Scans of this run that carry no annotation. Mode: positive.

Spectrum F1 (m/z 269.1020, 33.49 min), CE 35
strong (>30%): 181.129
medium (5-30%): 209.034 241.021

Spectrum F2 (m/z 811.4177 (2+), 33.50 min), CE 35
strong (>30%): 680.492 736.587
medium (5-30%): 665.986 679.812 722.682 727.638 737.487 787.847 788.582 793.155 801.729 994.482 1065.423 1164.566 1165.608 1221.497 1222.576
weak (<5%): 794.098

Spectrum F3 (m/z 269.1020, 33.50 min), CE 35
strong (>30%): 181.172
medium (5-30%): 209.090 240.969

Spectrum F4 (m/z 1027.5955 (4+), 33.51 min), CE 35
strong (>30%): 850.429 851.345 998.209 1011.068
medium (5-30%): 342.160 790.755 855.153 860.152 981.619 984.167 1013.840 1107.061 1148.152 1290.989 1364.775 1382.127 1430.717 1547.797

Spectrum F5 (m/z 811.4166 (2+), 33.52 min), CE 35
strong (>30%): 680.108 736.585
medium (5-30%): 665.990 681.015 722.634 727.756 737.543 788.081 789.127 793.599 801.714 1065.483 1164.519 1165.536 1221.563
weak (<5%): 1066.418

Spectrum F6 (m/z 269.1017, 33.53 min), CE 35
strong (>30%): 181.111
medium (5-30%): 209.100 241.002

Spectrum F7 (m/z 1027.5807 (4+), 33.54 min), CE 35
strong (>30%): 851.401 908.264 981.452 998.233 998.854 1009.328 1011.048 1148.149 1163.189 1257.053
medium (5-30%): 837.874 859.303 860.105 865.269 900.268 906.732 982.351 1207.748

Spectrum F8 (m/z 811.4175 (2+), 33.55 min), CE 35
strong (>30%): 736.599
medium (5-30%): 666.014 679.870 680.527 722.634 737.528 787.817 788.563 793.229 801.917 1065.473 1164.509 1165.529 1221.581
weak (<5%): 727.676 1222.565

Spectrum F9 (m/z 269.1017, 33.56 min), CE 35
strong (>30%): 181.115
medium (5-30%): 209.123 241.006

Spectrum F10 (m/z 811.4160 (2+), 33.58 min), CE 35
strong (>30%): 680.091 736.604
medium (5-30%): 666.075 681.002 722.362 722.987 737.509 788.278 793.744 801.750 1065.557 1164.481 1165.490 1221.575 1222.566
weak (<5%): 727.737 792.965 1066.470

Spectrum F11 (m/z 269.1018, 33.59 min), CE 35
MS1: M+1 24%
strong (>30%): 181.123
medium (5-30%): 209.008 241.102

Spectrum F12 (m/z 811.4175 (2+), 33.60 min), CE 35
strong (>30%): 679.818 680.610 736.395 737.091
medium (5-30%): 308.153 666.026 722.676 788.069 789.022 793.395 794.096 801.674 1065.462 1066.436 1164.551 1165.527 1221.659 1222.613

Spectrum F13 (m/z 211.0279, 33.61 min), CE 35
strong (>30%): 195.061
medium (5-30%): 167.068 182.136 183.197 193.074 195.965 197.117 201.180
weak (<5%): 137.067 190.986

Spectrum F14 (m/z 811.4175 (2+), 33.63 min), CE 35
strong (>30%): 680.108 736.597
medium (5-30%): 665.736 666.569 681.000 722.384 723.105 737.583 788.079 789.026 794.030 801.716 1065.520 1164.573 1165.546 1221.575
weak (<5%): 792.984 1222.513

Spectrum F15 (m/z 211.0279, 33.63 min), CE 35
strong (>30%): 190.169 195.010
medium (5-30%): 127.086 136.942 181.952 193.120 197.161
weak (<5%): 100.914 147.173 165.045 167.095 169.100

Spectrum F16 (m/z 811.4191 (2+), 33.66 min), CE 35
strong (>30%): 680.566 736.594
medium (5-30%): 666.081 679.806 722.413 723.072 737.502 788.166 793.108 801.630 1065.418 1164.572 1165.533 1221.586
weak (<5%): 794.106 1222.649

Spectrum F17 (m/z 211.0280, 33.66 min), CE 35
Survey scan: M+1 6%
strong (>30%): 195.019
medium (5-30%): 95.053 137.179 138.133 147.074 154.987 168.105 169.118 170.133 175.157 182.024 183.034 190.047 193.150 196.195
weak (<5%): 154.066 179.198

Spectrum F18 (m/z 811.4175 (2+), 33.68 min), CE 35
strong (>30%): 680.099 736.574
medium (5-30%): 666.048 681.124 722.657 728.209 737.492 788.115 793.184 794.065 801.661 1065.504 1164.563 1165.560 1221.540
weak (<5%): 1066.551 1222.570

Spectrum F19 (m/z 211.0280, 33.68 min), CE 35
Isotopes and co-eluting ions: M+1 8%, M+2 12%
strong (>30%): 181.975 195.057
medium (5-30%): 128.038 133.039 137.117 167.209 183.186 190.188 193.062 196.207 197.055 202.108
weak (<5%): 168.036 175.201

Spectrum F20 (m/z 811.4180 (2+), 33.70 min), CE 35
strong (>30%): 680.098 736.598
medium (5-30%): 666.062 681.021 722.386 723.148 737.601 787.896 788.567 793.536 801.760 1065.494 1164.575 1165.540 1221.602
weak (<5%): 1066.440 1222.591

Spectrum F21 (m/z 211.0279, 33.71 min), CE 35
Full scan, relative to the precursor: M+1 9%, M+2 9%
strong (>30%): 195.098
medium (5-30%): 137.024 138.169 147.139 168.193 181.824 190.118 193.106 196.935 198.929 202.089
weak (<5%): 128.076 149.159

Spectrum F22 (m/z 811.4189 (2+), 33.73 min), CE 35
strong (>30%): 680.080 736.314 736.998
medium (5-30%): 665.810 666.560 681.020 722.616 788.050 788.996 793.117 793.988 801.724 994.390 1065.547 1164.562 1165.532 1221.491 1222.559

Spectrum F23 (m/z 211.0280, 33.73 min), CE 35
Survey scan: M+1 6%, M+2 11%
strong (>30%): 193.161 195.100
medium (5-30%): 141.070 169.189 182.109 183.052 192.176 194.130 197.099 207.107

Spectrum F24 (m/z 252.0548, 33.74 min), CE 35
strong (>30%): 207.146 211.082 243.733
medium (5-30%): 130.138 151.125 206.025 208.015 220.117 228.947 233.115 234.064 235.250 235.984 236.764 243.022
weak (<5%): 242.164

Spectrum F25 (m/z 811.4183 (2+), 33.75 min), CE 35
strong (>30%): 736.591
medium (5-30%): 666.070 679.863 680.530 722.665 737.487 787.820 788.604 793.168 801.657 1065.444 1066.519 1164.549 1165.549 1221.658
weak (<5%): 994.485

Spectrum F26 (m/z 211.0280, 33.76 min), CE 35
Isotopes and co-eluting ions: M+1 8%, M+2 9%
strong (>30%): 193.099 195.093
medium (5-30%): 72.986 114.040 137.076 155.132 169.164 182.115 194.140 197.125
weak (<5%): 138.035 183.189

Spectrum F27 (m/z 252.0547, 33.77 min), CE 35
strong (>30%): 207.187 211.055 243.792
medium (5-30%): 206.063 208.243 223.049 224.061 228.923 234.267 235.875 243.046
weak (<5%): 181.207 210.074 235.177

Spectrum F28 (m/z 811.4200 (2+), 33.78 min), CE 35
strong (>30%): 680.098 736.590
medium (5-30%): 666.066 681.079 722.381 723.041 737.528 788.160 789.020 793.212 794.092 801.773 1065.578 1164.496 1165.529 1221.635
weak (<5%): 994.417

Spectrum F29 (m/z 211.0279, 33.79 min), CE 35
strong (>30%): 195.087
medium (5-30%): 109.126 155.083 169.079 175.102 182.100 189.955 193.130 194.090 196.088 196.915 198.840 201.770
weak (<5%): 141.053 202.777

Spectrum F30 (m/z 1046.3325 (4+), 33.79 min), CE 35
strong (>30%): 992.309 996.555 1328.627
medium (5-30%): 727.133 809.075 853.240 991.051 1027.460 1152.378 1220.343 1233.739 1247.888 1256.428 1266.150 1274.267 1322.837 1404.010 1771.351

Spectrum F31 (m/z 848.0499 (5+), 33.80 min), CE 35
strong (>30%): 808.081 1009.895
medium (5-30%): 765.690
weak (<5%): 964.590 1097.381

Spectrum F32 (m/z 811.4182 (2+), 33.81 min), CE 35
strong (>30%): 679.797 680.521 736.376 737.075 1164.537
medium (5-30%): 665.880 666.518 722.648 737.894 787.837 788.576 793.153 794.077 801.700 994.467 1065.460 1165.531 1221.536

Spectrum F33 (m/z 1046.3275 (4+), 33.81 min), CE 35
strong (>30%): 956.339 989.445 992.349 996.603 1149.280
medium (5-30%): 671.088 736.101 745.580 801.650 835.064 879.568 914.801 1028.395 1204.883 1233.613 1267.631 1312.713 1328.641

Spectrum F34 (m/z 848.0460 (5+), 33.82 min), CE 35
strong (>30%): 808.098 1009.842
medium (5-30%): 765.561 804.520 903.092
weak (<5%): 878.480 998.992 1005.383

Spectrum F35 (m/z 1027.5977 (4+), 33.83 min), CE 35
strong (>30%): 915.152 920.640 981.596 1006.825 1011.112 1057.422 1115.737 1126.383 1135.081 1248.110
medium (5-30%): 735.498 923.016 930.267 991.254 1015.682 1134.416 1206.668 1320.076

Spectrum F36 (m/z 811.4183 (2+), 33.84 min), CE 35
strong (>30%): 736.560
medium (5-30%): 666.050 679.835 680.558 722.665 737.570 787.838 788.455 793.226 1065.408 1066.411 1164.547 1165.538 1221.608
weak (<5%): 1166.493 1222.559

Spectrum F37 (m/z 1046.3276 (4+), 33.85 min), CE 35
strong (>30%): 765.478 914.565 915.210 972.779 991.411 992.185 996.650 1019.897 1248.130 1322.712 1347.265 1348.232
medium (5-30%): 586.442 878.429 1031.756 1204.629 1227.069 1441.389

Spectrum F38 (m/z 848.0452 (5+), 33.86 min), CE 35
strong (>30%): 808.261 1010.113
medium (5-30%): 765.517 1009.484
weak (<5%): 758.594 804.649 821.897 964.704

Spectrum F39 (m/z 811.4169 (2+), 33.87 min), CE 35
strong (>30%): 680.089 736.565
medium (5-30%): 665.782 666.591 681.012 722.622 737.566 788.118 793.291 794.032 1065.588 1164.566 1165.554 1221.543 1222.608
weak (<5%): 727.642 788.982 994.528

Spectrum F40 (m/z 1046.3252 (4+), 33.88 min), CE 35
strong (>30%): 992.274 996.495 1204.637 1328.692
medium (5-30%): 615.491 844.975 868.723 878.075 974.036 1011.108 1078.691 1149.078 1178.082 1221.722 1245.913 1247.285 1322.619 1424.561

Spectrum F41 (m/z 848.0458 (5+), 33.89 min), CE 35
strong (>30%): 808.207 1010.009
medium (5-30%): 765.659
weak (<5%): 758.599 804.523 964.779 1005.810

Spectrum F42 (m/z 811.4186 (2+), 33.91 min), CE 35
strong (>30%): 680.087 736.325 737.022
medium (5-30%): 665.862 666.528 681.060 722.627 787.852 788.614 793.197 794.103 801.570 994.446 1065.478 1066.485 1164.521 1165.565 1221.533

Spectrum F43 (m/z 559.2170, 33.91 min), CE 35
strong (>30%): 462.174 462.784 471.499 472.174
medium (5-30%): 456.429 465.695 503.428 509.788 538.288 543.974 546.437 547.135
weak (<5%): 457.104 466.377 498.859 509.005 537.437

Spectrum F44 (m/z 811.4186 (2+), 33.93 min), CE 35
strong (>30%): 679.884 680.524 736.308 737.161
medium (5-30%): 665.848 666.476 722.667 727.722 788.070 789.028 793.363 801.742 1065.513 1066.562 1164.571 1165.567 1221.625 1222.631

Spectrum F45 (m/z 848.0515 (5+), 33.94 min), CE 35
strong (>30%): 808.100 1009.904
medium (5-30%): 765.607 815.041 902.908 907.334 964.578 1005.433 1010.749
weak (<5%): 803.543 998.792

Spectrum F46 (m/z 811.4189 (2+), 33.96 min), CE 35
strong (>30%): 680.077 736.569
medium (5-30%): 666.070 680.968 722.390 723.112 737.496 788.138 793.297 801.688 1065.519 1164.535 1165.528 1221.587
weak (<5%): 727.802

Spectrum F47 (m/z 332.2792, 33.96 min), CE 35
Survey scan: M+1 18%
strong (>30%): 314.280
medium (5-30%): 296.103

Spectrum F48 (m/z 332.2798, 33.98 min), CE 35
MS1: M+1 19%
strong (>30%): 314.239
medium (5-30%): 279.171 296.080

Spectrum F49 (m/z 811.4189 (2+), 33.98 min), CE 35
strong (>30%): 680.065 736.587
medium (5-30%): 666.047 681.015 722.603 737.502 787.795 788.701 793.177 1065.433 1066.498 1164.534 1165.575 1221.603 1222.684
weak (<5%): 727.714 801.986 1166.607

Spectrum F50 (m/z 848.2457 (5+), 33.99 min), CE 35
strong (>30%): 808.215 1009.961
medium (5-30%): 1005.597
weak (<5%): 765.308 822.197

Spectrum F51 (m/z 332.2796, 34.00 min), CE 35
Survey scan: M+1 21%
strong (>30%): 314.201
weak (<5%): 279.230 296.190

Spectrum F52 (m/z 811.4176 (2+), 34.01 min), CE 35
strong (>30%): 680.075 736.604
medium (5-30%): 665.723 666.563 680.990 722.631 737.534 788.142 793.185 801.831 1065.500 1164.585 1165.543 1221.529
weak (<5%): 727.703

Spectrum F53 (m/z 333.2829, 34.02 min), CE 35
strong (>30%): 287.213 315.249 317.868
medium (5-30%): 223.112 227.027 237.147 250.086 277.216 277.959 280.780 285.086 289.222 291.193 291.956 297.116 305.147 318.962 329.014

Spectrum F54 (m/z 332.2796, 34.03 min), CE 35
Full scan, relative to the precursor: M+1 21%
strong (>30%): 314.257
medium (5-30%): 279.241 296.159

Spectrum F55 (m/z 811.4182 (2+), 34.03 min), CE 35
strong (>30%): 679.780 680.408 736.346 737.053
medium (5-30%): 665.786 666.480 681.066 722.610 787.819 788.601 793.237 793.969 801.768 1065.468 1066.467 1164.563 1165.564 1221.468

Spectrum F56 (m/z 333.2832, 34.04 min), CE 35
strong (>30%): 287.156 315.372
medium (5-30%): 236.972 250.217 267.000 273.263 278.060 281.285 283.283 297.009 303.108 305.119 316.957 318.062 329.401
weak (<5%): 208.977 223.135 291.839

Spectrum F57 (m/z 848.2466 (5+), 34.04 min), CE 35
strong (>30%): 808.293 1010.055
medium (5-30%): 765.378 1011.281
weak (<5%): 766.076 804.711

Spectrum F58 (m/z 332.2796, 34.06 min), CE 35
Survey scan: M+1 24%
strong (>30%): 314.204
medium (5-30%): 279.306 296.158

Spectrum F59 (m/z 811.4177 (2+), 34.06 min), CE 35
strong (>30%): 736.616
medium (5-30%): 666.111 679.782 680.517 722.677 737.562 788.091 793.146 794.048 801.752 1065.464 1164.553 1165.543 1221.527 1222.632
weak (<5%): 789.144

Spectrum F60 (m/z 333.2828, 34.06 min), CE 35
strong (>30%): 287.022 315.373 318.078
medium (5-30%): 179.151 237.289 240.300 250.063 255.161 258.908 276.950 285.302 289.261 291.855 305.338 308.002 317.211 326.239 329.147

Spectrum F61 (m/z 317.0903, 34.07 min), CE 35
strong (>30%): 242.297 280.236 298.264
medium (5-30%): 250.289 281.329 299.275

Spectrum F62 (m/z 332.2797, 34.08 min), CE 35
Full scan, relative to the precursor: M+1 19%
strong (>30%): 314.195
medium (5-30%): 296.136
weak (<5%): 279.281

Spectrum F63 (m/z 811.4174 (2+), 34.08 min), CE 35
strong (>30%): 680.071 736.583
medium (5-30%): 665.970 681.011 722.317 723.019 737.479 788.100 793.200 801.707 1065.496 1164.514 1165.521 1221.543
weak (<5%): 788.940 1066.465

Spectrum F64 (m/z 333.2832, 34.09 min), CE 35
strong (>30%): 287.169 315.297 317.988
medium (5-30%): 223.067 250.130 273.935 275.139 278.822 283.226 289.132 297.113 303.310 303.997 306.005 307.945 312.304 317.019 329.205

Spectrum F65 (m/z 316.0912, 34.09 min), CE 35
strong (>30%): 242.292 280.249 298.189
medium (5-30%): 250.228

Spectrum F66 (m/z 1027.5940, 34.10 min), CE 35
strong (>30%): 850.975 998.120
medium (5-30%): 387.304 499.402 535.138 551.715 676.527 692.094 693.087 756.140 834.077 859.015 860.510 861.287 947.397 991.354 1006.591 1009.272

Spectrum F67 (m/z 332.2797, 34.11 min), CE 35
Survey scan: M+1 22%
strong (>30%): 314.243
medium (5-30%): 296.098
weak (<5%): 279.212

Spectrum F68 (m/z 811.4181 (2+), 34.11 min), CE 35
strong (>30%): 680.076 736.344 737.049 788.176
medium (5-30%): 665.783 666.472 681.014 722.753 727.611 789.286 793.134 801.731 1065.437 1066.535 1164.535 1165.529 1221.596 1222.567

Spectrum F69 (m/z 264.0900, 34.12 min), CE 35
strong (>30%): 248.979

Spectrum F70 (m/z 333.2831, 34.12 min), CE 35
strong (>30%): 287.207 304.369 315.199 317.939
medium (5-30%): 172.995 191.097 223.145 269.021 280.966 289.122 291.247 307.920 310.972 317.010 318.887 324.245 325.293 329.147

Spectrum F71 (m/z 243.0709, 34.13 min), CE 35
strong (>30%): 202.019 221.799 225.066
medium (5-30%): 77.045 155.185 165.123 186.104 201.093 207.045 215.128 226.199
weak (<5%): 143.115 236.105

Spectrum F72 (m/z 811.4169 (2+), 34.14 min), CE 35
strong (>30%): 680.094 736.609
medium (5-30%): 665.871 666.567 681.011 722.699 737.411 788.191 793.419 801.797 1065.503 1164.605 1165.648 1221.687
weak (<5%): 789.085 1066.478 1222.620

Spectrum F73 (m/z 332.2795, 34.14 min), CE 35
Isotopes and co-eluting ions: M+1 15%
strong (>30%): 314.243
medium (5-30%): 296.258

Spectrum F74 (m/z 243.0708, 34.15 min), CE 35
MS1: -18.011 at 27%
strong (>30%): 202.017 225.105 234.968
medium (5-30%): 77.001 115.124 155.106 183.127 187.076 197.019 212.125 213.074 214.185 215.031 219.856 227.123 233.962
weak (<5%): 220.917 228.760

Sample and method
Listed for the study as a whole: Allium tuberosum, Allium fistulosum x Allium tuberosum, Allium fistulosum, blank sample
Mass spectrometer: LTQ-FT (Thermo Fisher Scientific)
Sample: organism: Allium fistulosum x Allium tuberosum; cultivar: Nakamidori; tissue: leaf
Study: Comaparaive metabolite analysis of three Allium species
